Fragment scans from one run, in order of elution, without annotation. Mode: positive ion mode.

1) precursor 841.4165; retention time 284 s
(120.0777 10),(187.0692 10),
(276.1172 18),(347.1586 11),
(348.1572 9),(349.1519 8),
(448.2206 11),(539.2780 14),
(677.2969 11),(703.8638 7),
(745.3773 10),(790.3665 9),
(792.3854 7),(796.8923 8),
(797.3962 20),(833.4376 8),
(839.4484 8),(841.4093 100)

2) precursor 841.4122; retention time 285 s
(202.0788 7),(249.1244 6),
(258.1095 8),(276.1174 29),
(329.1543 7),(347.1544 12),
(348.1727 6),(349.1523 26),
(350.1550 7),(448.2204 14),
(703.8659 8),(740.8760 6),
(745.3877 6),(790.4023 7),
(796.8885 17),(797.3855 11),
(832.9011 8),(841.4103 100)

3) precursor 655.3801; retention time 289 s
(159.0900 33),(212.1008 25),
(229.1537 97),(243.1290 20),
(246.0895 25),(325.1867 60),
(359.1721 80),(440.2773 25),
(442.2642 100),(443.2691 41),
(458.2411 32),(472.2576 61),
(473.2644 24),(542.2280 34),
(543.2326 29),(543.3199 20),
(571.3228 73),(622.3530 21)

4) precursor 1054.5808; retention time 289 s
(242.1498 7),(243.1321 8),
(355.2343 13),(419.2252 13),
(518.3005 34),(519.2946 8),
(631.3702 14),(632.3766 7),
(636.3566 7),(647.3383 19),
(707.3986 8),(760.4267 20),
(761.4303 15),(923.4860 34),
(924.4768 9),(1038.7982 7),
(1052.5172 7),(1054.5758 100)

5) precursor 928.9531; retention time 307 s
(238.1412 7),(267.1216 8),
(311.1736 8),(373.1881 10),
(430.2319 8),(476.3962 8),
(514.2726 8),(564.3145 13),
(817.4639 9),(854.8279 9),
(863.3781 8),(863.4414 9),
(882.4579 8),(886.7968 9),
(915.7291 9),(920.9272 15),
(926.9913 8),(928.9526 100)

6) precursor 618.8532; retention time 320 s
(101.0757 41),(157.0501 41),
(182.0454 42),(185.1646 100),
(209.1454 41),(231.1656 57),
(234.1243 43),(366.1774 44),
(409.7412 48),(457.2502 48),
(463.7859 49),(503.2820 52),
(519.2219 56),(526.8071 42),
(541.2536 46),(553.2998 64),
(576.0844 44),(609.3471 54)

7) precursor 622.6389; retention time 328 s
(136.0749 56),(141.0984 24),
(171.0729 32),(188.1039 79),
(189.0996 49),(216.0972 70),
(456.9258 29),(508.2528 28),
(549.9481 36),(550.2816 36),
(550.6071 59),(550.9694 28),
(592.2845 24),(593.3334 25),
(596.9442 24),(615.6380 100),
(615.9699 83),(616.3000 38)

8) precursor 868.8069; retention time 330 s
(171.1114 26),(175.0862 28),
(176.0917 21),(203.0807 22),
(261.1032 26),(345.1970 34),
(373.1880 100),(476.2431 29),
(477.2237 33),(504.2500 23),
(738.3881 22),(775.4049 19),
(865.7593 27),(866.0882 37),
(866.1473 29),(866.5098 25),
(866.7691 30),(868.8162 27)

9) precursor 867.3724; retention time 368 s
(453.1666 100),(454.1700 32),
(455.1717 13)

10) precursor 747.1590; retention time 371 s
(120.0816 10),(129.0664 12),
(134.0856 11),(184.0727 37),
(361.2708 15),(415.2006 14),
(437.1918 57),(533.3051 10),
(536.4066 12),(536.7935 11),
(603.5283 38),(604.5388 20),
(605.5492 100),(606.5496 33),
(607.5504 19),(649.3260 13),
(695.6614 11),(702.3774 13)

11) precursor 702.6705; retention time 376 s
(184.0724 96),(185.0719 14),
(200.0594 10),(217.1383 18),
(255.0962 13),(337.2771 11),
(339.2865 100),(340.2957 25),
(364.2622 27),(386.2385 11),
(438.3076 11),(462.2973 11),
(549.6292 11),(561.5215 13),
(562.5190 13),(626.3038 13),
(659.3201 15),(687.3274 11)

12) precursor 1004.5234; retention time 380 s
(136.0735 28),(283.1306 72),
(295.1104 11),(343.1956 30),
(396.1629 14),(414.1708 100),
(415.1695 15),(513.2385 43),
(514.2369 14),(645.2761 12),
(701.3235 14),(866.4586 15),
(866.7874 12),(910.8181 17),
(964.5025 24),(965.5143 14),
(999.1880 12),(1004.5356 24)

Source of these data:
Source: Homo sapiens
Acquired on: maXis
Extract: ethyl acetate and methanol
Material: sputum
Clinical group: cystic fibrosis
Method: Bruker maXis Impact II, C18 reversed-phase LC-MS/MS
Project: Longitudinal CF Sputum Samples
